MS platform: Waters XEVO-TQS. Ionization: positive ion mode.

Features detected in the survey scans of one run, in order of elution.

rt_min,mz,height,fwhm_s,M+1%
1.65,142.231,4.6e6,11,-
1.65,143.191,3.8e6,5,-
1.65,160.409,3.8e6,7,-
1.65,145.240,3.7e6,8,-
1.65,143.255,3.5e6,12,-
1.67,99.988,3.0e6,12,-
1.69,101.780,3.9e6,11,-
1.69,115.669,3.7e6,29,-
1.69,74.322,2.9e6,8,-
1.70,133.975,5.1e6,17,-
1.70,134.103,4.8e6,29,-
1.70,133.783,4.6e6,15,-
1.70,97.620,4.6e6,40,-
1.70,61.073,4.2e6,12,-
1.70,143.832,4.0e6,21,-
1.70,141.015,3.8e6,18,-
1.70,143.639,3.7e6,11,-
1.72,157.337,6.6e6,20,-
1.72,176.858,5.8e6,166,-
1.72,99.284,5.7e6,29,-
1.72,98.068,5.4e6,133,-
1.72,159.193,5.4e6,185,-
1.72,115.861,4.8e6,84,-
1.72,193.820,4.7e6,21,-
1.72,143.960,4.3e6,30,-
1.72,133.655,4.3e6,14,-
1.72,198.748,3.9e6,19,-
1.72,84.691,3.4e6,14,-
1.74,99.092,1.2e7,20,-
1.74,140.311,1.2e7,15,-
1.74,180.506,1.1e7,10,-
1.74,157.465,1.1e7,13,-
1.74,98.516,1.1e7,17,-
1.74,181.018,1.0e7,15,-
1.74,199.708,8.9e6,13,-
1.74,199.964,8.7e6,14,-
1.74,158.233,8.5e6,18,-
1.74,158.425,6.8e6,20,-
1.74,133.911,5.0e6,22,-
1.74,115.733,4.8e6,23,-
1.74,144.024,4.8e6,12,-
1.74,256.929,4.7e6,10,-
1.74,115.925,4.4e6,29,-
1.74,177.242,4.4e6,24,-
1.74,144.088,4.4e6,36,-
1.74,115.797,4.2e6,12,-
1.74,140.823,4.0e6,19,-
1.74,198.940,4.0e6,10,-
1.74,116.309,3.2e6,7,-
1.74,121.366,3.1e6,9,-
1.75,158.041,1.2e7,20,-
1.75,157.593,1.2e7,20,-
1.75,180.634,1.1e7,11,-
1.75,98.580,1.1e7,15,-
1.75,158.105,1.1e7,18,-
1.75,180.954,1.1e7,15,-
1.75,158.169,1.0e7,14,-
1.75,158.809,9.0e6,15,-
1.75,158.937,8.6e6,14,-
1.75,199.772,7.5e6,22,-
1.75,158.361,7.5e6,32,-
1.75,199.836,7.3e6,21,-
1.75,116.373,6.8e6,9,-
1.75,200.156,6.7e6,23,-
1.75,199.580,6.4e6,26,-
1.75,256.673,6.3e6,8,-
1.75,98.324,5.8e6,44,-
1.75,140.375,5.7e6,29,-
1.75,199.516,5.5e6,17,-
1.75,98.004,5.4e6,25,-
1.75,256.545,5.1e6,6,-
1.75,140.951,5.0e6,19,-
1.75,133.847,4.8e6,30,-
1.75,256.481,4.6e6,6,-
1.75,200.284,4.5e6,9,-
1.75,116.053,4.3e6,99,-
1.75,98.196,4.1e6,38,-
1.75,60.753,4.0e6,12,-
1.75,177.178,4.0e6,41,-
1.75,256.417,3.8e6,5,-
1.75,198.556,3.7e6,8,-
1.75,176.474,3.7e6,18,-
1.75,278.562,3.6e6,7,-
1.77,157.657,1.3e7,14,-
1.77,98.900,1.2e7,26,-
1.77,157.401,1.1e7,12,-
1.77,98.388,9.2e6,8,-
1.77,200.092,8.7e6,16,-
1.77,159.001,7.7e6,18,-
1.77,200.028,6.7e6,16,-
1.77,199.644,6.6e6,34,-
1.77,180.378,6.0e6,12,-
1.77,181.275,5.6e6,17,-
1.77,159.257,4.8e6,25,-
1.77,123.798,4.8e6,28,-
1.77,116.181,4.7e6,10,-
1.77,143.703,4.3e6,17,-
1.77,256.993,4.2e6,6,-
1.77,193.755,3.9e6,30,-
1.77,115.541,3.6e6,9,-
1.77,140.567,3.4e6,9,-
1.77,99.924,3.3e6,18,-
1.77,60.817,3.2e6,8,-
1.79,158.681,9.2e6,33,-
1.79,199.900,7.5e6,16,-
1.79,158.297,6.8e6,50,-
1.79,199.452,5.2e6,22,-
1.79,98.132,4.8e6,75,-
1.79,140.759,4.4e6,9,-
1.79,256.801,4.3e6,8,-
1.79,199.196,3.9e6,11,-
1.79,199.004,3.8e6,12,-
1.79,193.884,3.7e6,8,-
1.79,85.139,3.2e6,18,-
1.80,176.602,5.6e6,135,-
1.80,97.492,4.0e6,7,-
1.80,128.214,3.8e6,15,-
1.80,198.876,3.7e6,14,-
1.80,300.580,3.7e6,7,-
1.80,141.079,3.4e6,16,-
1.80,199.132,3.3e6,27,-
1.80,117.525,3.3e6,7,-
1.80,218.910,3.2e6,12,-
1.80,300.772,3.1e6,7,-
1.80,85.075,2.8e6,19,-
1.82,183.451,4.3e6,58,-
1.82,157.017,3.6e6,13,-
1.82,256.865,3.6e6,10,-
1.84,144.472,4.5e6,8,-
1.84,115.989,4.4e6,44,-
1.84,116.117,4.0e6,14,-
1.84,194.140,3.9e6,23,-
1.84,278.818,3.2e6,8,-
1.85,133.719,4.6e6,25,-
1.85,60.369,4.0e6,24,-
1.85,191.067,3.2e6,5,-
1.85,129.878,3.1e6,8,-
1.87,149.528,4.0e6,12,-
1.87,191.259,3.3e6,7,-
1.87,143.063,3.2e6,13,-
1.87,145.240,3.2e6,13,-
1.89,104.148,4.3e6,11,-
1.89,199.068,3.9e6,9,-
1.89,193.948,3.6e6,11,-
1.89,198.684,3.5e6,10,-
1.89,123.606,3.0e6,10,-
1.89,279.138,2.8e6,11,-
1.90,97.812,5.3e6,61,-
1.90,74.258,5.1e6,147,-
1.90,194.076,4.0e6,14,-
1.90,104.084,3.6e6,10,-
1.90,103.956,3.6e6,15,-
1.90,102.036,3.5e6,15,-
1.90,101.780,3.4e6,5,-
1.90,124.182,3.3e6,5,-
1.90,144.152,3.0e6,13,-
1.90,127.638,2.9e6,16,-
1.92,59.345,3.6e6,12,-
1.92,104.020,3.2e6,8,-
1.94,148.760,1.0e7,31,-
1.94,149.208,7.6e6,11,-
1.94,142.935,4.4e6,11,-
1.94,176.538,4.4e6,76,-
1.94,61.009,4.4e6,15,-
1.94,149.912,3.8e6,34,-
1.94,143.191,3.1e6,16,-
1.96,148.824,1.2e7,33,-
1.96,148.952,1.1e7,127,-
1.96,149.144,1.1e7,31,-
1.96,149.016,1.0e7,24,-
1.96,148.376,7.5e6,13,-
1.96,111.317,4.5e6,20,-
1.96,282.723,4.3e6,9,-
1.96,150.168,4.0e6,25,-
1.96,300.964,3.4e6,10,-
1.96,101.652,3.3e6,12,-
1.96,129.942,3.1e6,7,-
1.96,198.620,2.9e6,13,-
1.97,176.730,5.7e6,163,-
1.97,129.750,2.7e6,5,-
1.99,142.231,4.2e6,26,-
1.99,193.691,3.8e6,20,-
1.99,143.447,3.8e6,9,-
1.99,99.732,3.8e6,15,-
1.99,99.860,3.0e6,6,-
2.01,143.768,3.3e6,8,-
2.01,278.562,2.8e6,12,-
2.02,149.720,4.1e6,14,-
2.02,60.689,3.3e6,12,-
2.02,123.542,3.0e6,11,-
2.04,148.888,9.9e6,54,-
2.04,149.848,5.6e6,49,-
2.04,101.972,4.7e6,17,-
2.04,87.379,4.6e6,53,-
2.04,149.976,4.5e6,15,-
2.04,200.220,3.5e6,9,-
2.06,144.536,4.0e6,71,-
2.06,193.307,3.6e6,16,-
2.06,129.814,2.9e6,8,-
2.06,133.591,2.6e6,7,-
